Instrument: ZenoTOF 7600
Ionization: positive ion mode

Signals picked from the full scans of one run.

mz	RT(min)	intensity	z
564.272	2.83	1.7e4	1
564.773	2.83	4.9e3	-
564.021	2.84	1.4e4	2
751.693	2.84	2.4e3	3
586.031	2.85	2.8e3	-
585.780	2.85	2.1e3	-
636.299	2.86	2.5e3	2
542.514	2.86	1.3e4	2
722.682	2.86	2.6e3	3
542.263	2.87	1.3e4	2
564.518	2.94	2.6e3	2
564.267	2.95	2.2e3	2
542.510	2.97	3.7e3	2
542.760	2.97	4.2e3	1
677.066	3.14	2.1e3	2
683.817	3.19	2.9e3	2
912.905	3.45	2.1e3	3
528.282	3.81	6.8e3	1
550.265	3.83	5.0e3	-
679.859	4.07	1.8e4	2
1096.789	4.11	2.3e3	-
1400.096	4.19	9.6e3	-
1399.273	4.19	8.4e3	-
1492.486	4.19	7.1e3	-
1658.203	4.19	7.0e3	-
1680.428	4.19	6.3e3	-
1685.650	4.19	6.2e3	-
1148.220	4.19	6.2e3	-
1243.990	4.19	6.0e3	-
1512.784	4.19	5.4e3	-
1492.785	4.19	5.3e3	-
1257.577	4.19	5.1e3	-
1657.872	4.19	5.0e3	-
1676.099	4.19	5.0e3	-
1257.241	4.19	4.9e3	-
1676.433	4.19	4.7e3	-
1508.792	4.19	4.6e3	-
1492.689	4.19	4.3e3	-
1159.147	4.20	7.7e4	-
1269.498	4.20	6.0e4	-
